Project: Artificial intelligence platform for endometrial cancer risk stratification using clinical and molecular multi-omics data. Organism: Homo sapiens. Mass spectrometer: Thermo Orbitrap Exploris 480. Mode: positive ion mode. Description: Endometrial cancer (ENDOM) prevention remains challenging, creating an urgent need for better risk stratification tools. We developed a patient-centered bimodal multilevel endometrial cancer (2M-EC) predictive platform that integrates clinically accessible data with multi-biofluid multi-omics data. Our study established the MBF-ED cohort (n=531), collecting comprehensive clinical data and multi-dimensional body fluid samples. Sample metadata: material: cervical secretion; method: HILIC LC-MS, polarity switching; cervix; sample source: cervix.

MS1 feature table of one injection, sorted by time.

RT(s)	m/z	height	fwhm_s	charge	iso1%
330	204.136	1.1e6	7	-	-
330	818.509	5.4e5	4	-	-
330	245.125	5.0e5	13	-	-
330	857.536	4.3e5	9	-	-
330	708.446	4.1e5	15	-	-
330	924.071	3.8e5	5	-	-
330	1113.687	3.7e5	5	-	-
330	967.932	3.4e5	9	-	-
330	997.116	2.5e5	8	3	134
331	523.127	8.4e5	20	-	-
331	1004.623	4.7e5	9	-	-
331	945.586	4.5e5	7	-	-
331	788.493	4.5e5	9	-	-
331	928.575	4.3e5	11	-	-
331	939.578	4.0e5	5	-	-
331	1157.711	4.0e5	5	-	-
331	990.613	3.8e5	9	1	94
331	982.607	3.7e5	9	-	-
331	1122.895	3.5e5	6	-	-
331	1070.493	3.5e5	7	-	-
331	1040.640	3.4e5	7	1	82
331	1067.655	3.4e5	5	-	-
331	987.609	3.1e5	21	-	-
331	1070.662	3.1e5	9	-	-
331	1158.115	3.0e5	9	-	-
332	144.102	8.2e5	8	-	-
332	972.604	5.2e5	7	-	-
332	247.093	5.0e5	5	-	-
332	943.583	3.9e5	13	-	-
332	81.045	3.8e5	7	-	-
332	1061.258	3.4e5	5	-	-
332	1031.636	3.2e5	13	-	-
332	502.322	2.8e5	11	-	-
332	1107.185	2.7e5	5	-	-
332	538.138	2.5e5	9	-	-
332	1083.667	2.5e5	9	-	-
332	970.600	4.5e5	4	-	-
332	1078.665	4.4e5	5	-	-
332	843.362	2.9e5	5	-	-
332	554.112	2.9e5	16	-	-
333	176.128	6.8e5	7	-	-
333	872.542	4.4e5	4	-	-
333	209.173	3.3e5	39	-	-
333	80.050	3.2e5	24	-	-
333	965.096	3.0e5	5	-	-
333	727.455	2.6e5	7	-	-
333	995.617	2.5e5	16	-	-
333	181.170	2.4e5	20	-	-
334	127.050	7.3e5	6	-	-
334	926.573	4.3e5	7	-	-
334	112.051	3.8e5	49	-	-
334	969.601	3.6e5	7	-	-
334	1048.649	3.4e5	5	-	-
334	894.557	3.2e5	17	-	-
334	1014.627	3.1e5	7	-	-
334	678.762	2.9e5	9	-	-
334	1095.678	2.8e5	5	-	-
334	838.522	2.6e5	3	-	-
334	96.081	2.4e5	7	-	-
334	158.092	4.0e5	8	-	-
334	898.558	3.9e5	5	-	-
334	252.171	3.6e5	40	-	-
334	920.433	2.9e5	4	-	-
335	184.133	5.1e5	7	-	-
335	693.436	3.8e5	10	-	-
335	1060.655	3.7e5	5	-	-
335	813.506	3.7e5	5	-	-
335	844.958	3.3e5	4	-	-
335	737.463	3.0e5	13	-	-
335	1070.662	2.6e5	5	-	-
336	920.572	3.1e5	8	-	-
336	700.441	3.0e5	6	-	-
336	907.565	2.8e5	7	-	-
336	137.071	1.9e6	26	-	-
337	127.098	2.5e6	29	1	8
337	174.124	6.0e5	7	-	-
337	188.128	3.9e5	10	-	-
337	72.044	2.4e5	19	-	-
338	216.098	5.2e5	5	-	-
338	119.090	3.6e5	30	-	-
338	326.182	3.6e5	5	-	-
339	733.459	3.3e5	4	-	-
339	148.097	2.6e5	20	-	-
340	88.076	2.2e6	19	-	-
340	84.081	9.1e5	27	-	-
341	174.112	9.4e5	9	-	-
341	246.109	6.6e5	7	-	-
341	300.121	4.7e5	7	-	-
341	338.076	2.8e5	7	-	-
342	825.515	2.7e5	11	1	71
342	1092.673	2.4e5	11	-	-
343	266.056	5.8e5	5	-	-
343	269.125	3.5e5	5	-	-
343	124.087	2.7e5	9	-	-
344	257.114	3.9e5	5	-	-
344	740.464	3.5e5	18	-	-
344	267.109	3.2e5	4	-	-
344	163.116	5.7e5	8	-	-
344	293.064	3.8e5	7	-	-
344	511.106	2.5e5	18	-	-
